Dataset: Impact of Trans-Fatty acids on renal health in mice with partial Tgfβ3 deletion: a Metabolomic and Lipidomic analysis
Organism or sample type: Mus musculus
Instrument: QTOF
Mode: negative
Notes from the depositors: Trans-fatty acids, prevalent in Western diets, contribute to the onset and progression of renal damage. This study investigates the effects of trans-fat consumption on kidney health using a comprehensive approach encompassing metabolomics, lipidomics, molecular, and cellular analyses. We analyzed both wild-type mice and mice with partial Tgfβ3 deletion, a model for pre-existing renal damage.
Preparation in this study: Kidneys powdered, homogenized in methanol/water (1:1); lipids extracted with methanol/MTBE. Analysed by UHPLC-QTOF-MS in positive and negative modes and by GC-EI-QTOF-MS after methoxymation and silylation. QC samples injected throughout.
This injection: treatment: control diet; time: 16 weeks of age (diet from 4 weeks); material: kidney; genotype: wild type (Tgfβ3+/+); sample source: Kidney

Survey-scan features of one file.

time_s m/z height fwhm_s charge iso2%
747 533.023 3.2e3 245 - -
747 764.555 2.2e3 25 - -
747 983.460 1.5e3 41 1 -
748 829.096 3.5e3 309 - -
748 915.476 3.0e3 26 1 -
748 847.490 2.4e3 22 1 -
748 608.039 2.0e3 250 - -
748 738.538 2.0e3 20 - -
748 469.259 1.6e3 22 - -
748 386.983 1.5e3 247 - -
748 861.546 1.4e3 22 1 -
748 207.976 1.0e3 49 - -
749 960.476 2.8e3 31 1 38
749 897.494 2.3e3 25 1 32
749 963.484 1.6e3 26 - -
749 1029.467 1.3e3 32 - -
750 951.524 1.7e3 36 - -
750 946.504 1.6e3 27 - -
750 945.510 1.6e3 25 - -
750 906.539 1.4e3 22 1 -
750 890.487 1.2e3 27 1 -
751 877.523 3.3e3 24 - -
751 820.519 2.4e3 21 - -
751 844.515 1.5e3 15 - -
751 982.455 1.3e3 44 - -
751 852.575 1.2e3 36 - -
751 828.479 1.1e3 25 - -
752 914.471 1.6e3 24 - -
752 874.143 1.5e3 113 - -
752 842.490 1.4e3 25 - -
752 518.039 1.3e3 247 - -
752 1028.461 1.2e3 31 - -
752 964.483 1.1e3 22 1 -
753 830.094 2.8e3 313 - -
753 739.534 1.6e3 29 1 -
753 568.495 1.4e3 12 - -
753 307.969 1.2e3 179 - -
753 829.498 1.2e3 28 - -
754 817.559 3.9e3 26 - -
755 821.520 1.1e3 20 - -
755 201.896 1.1e3 219 - -
757 219.968 2.8e3 252 - -
758 339.988 3.1e3 244 - -
758 889.121 1.5e3 129 - -
758 68.996 1.1e3 43 - -
759 822.535 1.4e3 21 1 -
759 814.105 1.4e3 260 1 -
759 150.963 1.0e3 115 - -
760 370.003 3.3e3 246 - -
760 265.972 3.3e3 257 - -
760 771.517 3.0e3 36 1 -
761 757.076 1.1e3 257 - -
763 795.517 1.5e3 27 1 -
764 804.479 1.9e3 19 - -
765 248.965 1.0e3 38 - -
766 221.975 1.4e3 25 - -
766 666.005 1.1e3 246 - -
768 949.504 3.2e3 17 - -
770 86.954 1.1e3 347 - -
771 981.443 1.5e3 17 - -
771 1026.440 1.0e3 22 - -
772 950.508 1.7e3 16 - -
772 980.441 1.1e3 21 - -
775 401.975 1.3e3 243 - -
776 719.486 1.6e3 26 - -
776 300.937 1.0e3 133 - -
777 901.505 1.5e3 20 1 -
778 957.442 1.7e3 17 - -
779 869.533 1.2e3 23 - -
779 114.949 1.1e3 333 - -
780 925.505 3.7e3 17 1 23
780 131.951 1.1e3 265 - -
781 769.502 3.9e3 57 1 -
781 110.978 1.9e3 9 - -
781 737.533 1.8e3 14 - -
781 841.524 1.1e3 20 - -
781 956.438 1.0e3 17 - -
782 239.904 1.3e3 117 - -
784 327.184 1.0e3 90 - -
785 836.543 2.0e3 25 1 -
785 176.950 1.8e3 187 - -
785 296.990 1.1e3 9 - -
785 144.943 1.0e3 53 - -
786 810.513 2.1e3 12 1 -
787 221.975 1.3e3 23 - -
787 1047.937 1.0e3 251 - -
787 145.897 1.0e3 62 - -
788 218.885 1.1e3 67 - -
788 237.020 1.0e3 31 - -
789 295.993 2.3e3 248 - -
789 768.497 2.0e3 16 - -
789 664.328 1.2e3 48 - -
789 117.932 1.1e3 73 - -
791 694.482 2.4e3 15 1 -
791 932.437 1.3e3 20 1 -
792 854.494 2.8e3 21 1 -
792 248.962 1.2e3 17 - -
793 256.935 2.0e3 235 - -
793 129.867 1.1e3 69 - -
793 592.055 1.0e3 245 - -
